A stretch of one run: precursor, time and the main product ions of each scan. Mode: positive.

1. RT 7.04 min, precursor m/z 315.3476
156.1386|62  157.1421|1  175.1554|3  187.1122|1  199.2421|3  200.2482|22  255.2324|1  315.3478|100

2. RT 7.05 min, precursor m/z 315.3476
156.1183|100  157.1588|3  175.1949|2  187.0881|4  199.2260|5  200.2424|33  255.2391|6  256.2668|3  269.1996|3  287.2418|1  297.2054|5  298.2179|8

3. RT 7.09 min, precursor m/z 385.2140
139.1557|3  225.0305|3  237.1231|3  253.2084|3  255.1046|8  267.1175|3  297.1384|3  311.1906|7  325.0393|13  326.1730|18  327.1455|6  329.1701|6  344.2699|4  349.2029|7  353.3347|4  367.2207|24  368.3116|7  385.2092|100

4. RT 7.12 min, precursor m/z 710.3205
98.9842|1  151.0158|7  181.0264|56  260.9928|17  313.0236|2  441.0116|100

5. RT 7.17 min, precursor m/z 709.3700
481.3331|23  579.2231|19  583.2104|15  589.1998|15  605.4056|16  621.5103|15  633.4402|20  649.5267|46  651.4745|50  653.3416|53  658.2545|17  665.2341|24  673.0822|23  683.5880|15  690.5549|18  691.5676|100  692.6406|100  694.5298|25

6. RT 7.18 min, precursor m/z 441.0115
98.9843|2  151.0159|16  163.0160|2  181.0265|100  260.9930|28  313.0247|4  343.0354|2  441.0121|71

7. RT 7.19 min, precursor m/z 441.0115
150.9661|4  180.9809|100  185.1024|3  260.9467|30  295.3309|3  311.1500|4  315.1441|9  340.3441|7  353.2010|3  380.2313|4  381.1587|13  383.1404|5  395.3274|6  405.3584|6  422.2230|15  423.2868|48  424.3260|4  432.0766|4

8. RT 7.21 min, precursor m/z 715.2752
462.9913|100  464.0667|8  655.2283|7  656.4052|3  657.4355|3  697.5421|5

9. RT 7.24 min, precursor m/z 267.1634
123.1467|8  169.0549|22  179.1507|3  183.2190|11  185.2089|5  197.1801|11  203.2593|4  207.2358|4  209.0526|10  211.2055|15  221.2512|4  223.2297|3  225.1843|7  231.2124|8  235.1765|4  239.2458|4  249.1795|41  267.1629|100

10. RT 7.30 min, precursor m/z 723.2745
189.0315|6  245.0942|15  248.9850|4  301.1564|1  311.0006|30  367.0633|100  381.0791|10  423.1256|5  437.1416|61  611.1498|6  667.2130|10  723.2759|4

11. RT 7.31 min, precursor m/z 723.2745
245.0942|2  310.9597|3  367.0593|23  423.1012|8  437.1404|20  611.1718|5  667.2538|100  705.5386|5  706.5237|2

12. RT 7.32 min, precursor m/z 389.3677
116.1010|1  132.1214|4  133.1276|70  134.1119|1  161.1369|2  162.1431|40  178.1635|2  179.1697|33  298.3045|4  325.3159|5  343.3266|3  371.3591|3  372.3420|9  389.3687|100

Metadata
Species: Homo sapiens
Acquired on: LTQ Velos ETD
Clinical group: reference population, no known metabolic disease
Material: cerebrospinal fluid
Method: LC-MS/MS lipidomics, positive mode
Title: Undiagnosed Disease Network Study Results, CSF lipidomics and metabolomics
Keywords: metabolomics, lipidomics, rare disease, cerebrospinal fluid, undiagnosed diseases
